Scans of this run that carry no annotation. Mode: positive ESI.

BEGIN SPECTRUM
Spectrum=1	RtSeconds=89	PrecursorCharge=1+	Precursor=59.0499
40.4943/15
42.0346/15
43.5654/1
47.5098/3
48.0002/2
50.0573/1
59.0500/100
END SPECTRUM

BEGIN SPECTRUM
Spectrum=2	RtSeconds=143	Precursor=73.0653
42.0326/49
42.0684/5
42.1865/2
42.5236/3
43.0159/3
43.0420/13
43.0730/3
44.1488/6
45.0329/12
46.5094/21
46.6151/2
49.5696/2
49.9867/5
50.2498/2
53.0208/42
53.1681/2
55.0547/100
55.5399/3
56.3656/2
58.0393/7
59.0483/3
61.0932/2
64.6593/2
66.0140/8
73.0662/60
END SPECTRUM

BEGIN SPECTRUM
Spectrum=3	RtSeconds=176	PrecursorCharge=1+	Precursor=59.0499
40.4952/59
40.7026/1
40.8972/2
40.9872/7
41.0399/11
41.3352/4
41.3505/2
42.0323/4
43.0181/17
43.9976/2
44.0165/5
46.5072/8
47.5120/21
47.5728/3
49.5640/1
50.0683/2
59.0487/100
END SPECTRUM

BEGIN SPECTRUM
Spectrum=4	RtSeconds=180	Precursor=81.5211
40.9714/4
41.0101/2
41.0378/3
42.0112/1
42.0347/100
42.9835/1
43.0441/5
53.0198/9
54.0196/2
61.0091/4
62.0241/2
66.0200/3
END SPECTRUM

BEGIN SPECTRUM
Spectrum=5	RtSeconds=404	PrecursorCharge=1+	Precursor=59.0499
40.4044/2
40.4949/11
41.0377/2
41.6530/2
41.9637/1
43.0175/10
43.0524/2
44.0370/1
47.6342/1
55.8560/1
59.0492/100
END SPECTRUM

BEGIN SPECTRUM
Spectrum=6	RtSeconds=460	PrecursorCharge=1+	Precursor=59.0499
41.0380/16
41.0693/1
42.0308/2
43.0185/5
43.0523/9
59.0494/100
END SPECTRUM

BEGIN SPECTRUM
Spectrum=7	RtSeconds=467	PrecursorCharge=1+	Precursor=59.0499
40.4954/2
41.0389/19
41.1005/2
42.0401/5
43.0186/1
59.0492/100
END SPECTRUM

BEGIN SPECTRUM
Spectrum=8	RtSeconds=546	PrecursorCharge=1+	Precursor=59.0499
40.4953/12
40.5387/1
41.0377/12
43.0516/6
59.0498/100
END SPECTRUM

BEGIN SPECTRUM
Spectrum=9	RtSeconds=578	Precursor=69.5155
40.4945/23
40.5705/3
41.0372/10
43.0169/13
43.0371/7
43.0531/6
43.2349/2
44.0489/9
44.0754/3
44.6092/4
45.0284/12
45.0611/5
46.5055/6
48.9993/37
49.0341/3
51.3115/2
53.0210/16
54.9825/5
55.0545/100
55.1173/4
55.2924/4
55.9298/2
57.0314/6
58.0385/10
64.0859/2
67.0573/4
END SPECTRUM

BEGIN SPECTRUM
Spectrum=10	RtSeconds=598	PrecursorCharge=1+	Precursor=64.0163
53.0151/100
53.0808/5
64.0180/31
END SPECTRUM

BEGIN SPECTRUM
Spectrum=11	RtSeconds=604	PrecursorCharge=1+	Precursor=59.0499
40.4962/19
40.5331/2
41.0389/10
41.0695/2
41.5787/2
42.0416/5
43.0133/2
43.0276/1
44.0105/2
44.0723/1
47.5059/6
59.0495/100
END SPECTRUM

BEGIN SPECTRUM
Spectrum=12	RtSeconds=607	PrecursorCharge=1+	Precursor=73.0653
41.0386/13
41.0564/5
41.7005/3
42.0348/100
42.0790/5
42.1072/2
42.3596/3
43.0069/16
43.0543/13
43.9296/3
46.5085/9
46.5435/2
47.0078/10
47.0463/2
53.0200/14
53.4343/2
53.5179/8
53.9361/3
54.0167/19
54.0840/2
54.7028/4
55.0551/49
55.0941/5
56.0594/13
56.0932/2
59.0471/18
60.0437/10
66.4802/5
71.3917/3
73.0639/48
END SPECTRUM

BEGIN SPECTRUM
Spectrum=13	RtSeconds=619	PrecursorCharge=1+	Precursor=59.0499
40.4925/5
41.0392/17
41.0800/2
42.0328/7
43.0153/1
43.0541/5
43.1409/2
44.0251/13
59.0490/100
END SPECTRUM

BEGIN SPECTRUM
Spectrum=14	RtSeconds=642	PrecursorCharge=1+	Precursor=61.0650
40.4927/100
41.0386/44
41.0941/7
43.0536/52
43.0811/10
END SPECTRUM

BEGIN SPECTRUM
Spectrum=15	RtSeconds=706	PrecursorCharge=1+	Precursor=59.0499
40.4935/6
41.0387/14
43.0160/1
59.0496/100
END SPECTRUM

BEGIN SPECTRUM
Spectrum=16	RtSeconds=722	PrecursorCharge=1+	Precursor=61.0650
40.3666/6
41.0375/23
43.0534/100
43.0992/12
44.0662/8
49.0023/31
END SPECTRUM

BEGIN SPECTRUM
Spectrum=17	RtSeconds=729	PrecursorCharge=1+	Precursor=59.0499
40.4952/7
41.0368/10
41.1985/1
42.0328/15
42.0812/1
43.0180/4
43.0529/3
46.5014/1
56.9113/1
59.0501/100
END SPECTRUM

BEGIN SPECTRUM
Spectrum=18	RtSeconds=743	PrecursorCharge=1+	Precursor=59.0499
41.0384/4
42.0319/4
43.0188/1
43.0563/12
44.0235/5
44.0738/1
59.0505/100
END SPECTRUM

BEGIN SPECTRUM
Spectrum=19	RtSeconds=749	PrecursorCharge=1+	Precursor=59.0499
40.4951/3
40.5271/1
41.0398/7
42.0338/1
43.0168/3
43.0547/11
43.1121/1
59.0498/100
END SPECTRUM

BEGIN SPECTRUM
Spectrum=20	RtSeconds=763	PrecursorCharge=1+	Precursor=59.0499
40.4925/4
41.0374/32
42.0350/9
44.0612/3
59.0503/100
END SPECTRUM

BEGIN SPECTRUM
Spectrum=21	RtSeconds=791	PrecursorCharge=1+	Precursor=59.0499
40.4959/12
40.8695/2
41.0393/13
42.0350/3
43.0196/1
43.0513/4
59.0502/100
END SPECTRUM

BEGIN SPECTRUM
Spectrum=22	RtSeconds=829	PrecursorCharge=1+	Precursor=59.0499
41.0401/6
42.0349/11
42.0934/1
42.1475/1
43.0153/2
43.0538/11
43.1169/1
44.0250/3
59.0493/100
END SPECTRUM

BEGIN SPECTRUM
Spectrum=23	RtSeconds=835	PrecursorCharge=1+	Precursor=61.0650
40.4945/100
40.9410/7
41.0404/27
43.0529/40
44.0108/28
54.8080/7
58.4514/8
END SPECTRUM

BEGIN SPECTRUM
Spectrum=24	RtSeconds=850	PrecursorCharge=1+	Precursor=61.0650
40.4962/100
41.0399/49
41.0697/4
41.4604/5
43.0582/79
43.0888/10
43.1860/11
43.4741/5
44.0124/24
44.3937/4
45.7759/10
47.0107/13
48.9736/11
END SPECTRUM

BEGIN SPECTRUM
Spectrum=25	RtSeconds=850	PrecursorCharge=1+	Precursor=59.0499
41.0383/14
41.1361/1
42.0367/8
42.0747/1
44.0156/2
44.0435/1
59.0497/100
END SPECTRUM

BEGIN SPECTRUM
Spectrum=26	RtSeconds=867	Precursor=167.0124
40.9718/2
51.9397/4
51.9696/1
66.0174/2
68.9778/4
69.0091/2
71.0616/2
83.0332/2
84.9599/100
85.0307/5
85.0777/2
85.1066/2
86.9539/7
88.9840/2
89.0582/7
93.9811/3
97.9535/6
98.9702/4
104.0517/4
104.0801/2
107.9760/5
110.0065/5
113.9444/2
118.9770/3
120.0783/8
122.9461/5
122.9765/1
125.9862/14
127.0229/10
132.0015/1
133.0950/2
143.0554/1
150.0896/2
END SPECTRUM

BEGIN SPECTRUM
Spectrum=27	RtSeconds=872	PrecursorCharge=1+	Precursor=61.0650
40.4897/15
41.0401/58
41.2857/9
43.0564/100
44.0244/13
45.1766/5
45.3298/7
49.0034/41
END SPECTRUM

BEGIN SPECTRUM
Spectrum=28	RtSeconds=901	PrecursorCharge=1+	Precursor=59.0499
40.4961/10
41.0378/9
42.0353/4
43.0163/3
43.0531/2
44.0090/1
57.0330/3
59.0495/100
END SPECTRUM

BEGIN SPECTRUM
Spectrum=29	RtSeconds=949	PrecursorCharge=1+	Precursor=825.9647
42.0373/1
72.8836/2
80.9460/2
89.0613/2
153.8274/2
170.0439/2
190.9380/1
234.8331/2
239.8572/1
245.8960/1
302.9464/1
343.1030/1
375.3433/1
473.3972/1
483.6820/1
581.7936/1
583.9335/3
584.3033/1
634.8268/1
693.9301/2
694.0063/1
695.0020/2
695.9341/4
805.4995/1
809.4478/1
825.9671/100
END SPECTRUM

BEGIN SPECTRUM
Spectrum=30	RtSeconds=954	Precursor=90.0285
41.0248/6
42.0416/12
47.0470/8
47.0642/5
49.0025/94
49.0225/22
49.9897/34
53.0222/55
53.0821/4
59.0484/22
61.0056/12
62.9815/14
68.9480/6
68.9946/86
69.0470/11
69.0671/10
74.9332/9
77.0364/24
77.0647/6
81.9382/100
END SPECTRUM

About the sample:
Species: Fraxinus excelsior
Mass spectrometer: 6520 Q-TOF LC/MS (Agilent)
Study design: Untargeted leaf metabolomics of ash (Fraxinus excelsior) trees with low or high susceptibility to ash dieback caused by Hymenoscyphus fraxineus. Five tolerant and five susceptible genotypes were each sampled in triplicate to find discriminating features such as iridoid glycosides.
Sample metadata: health: low susceptibility to ash dieback (tolerant); material: leaf; genotype: tree genotype E; extract: 80% methanol
Title: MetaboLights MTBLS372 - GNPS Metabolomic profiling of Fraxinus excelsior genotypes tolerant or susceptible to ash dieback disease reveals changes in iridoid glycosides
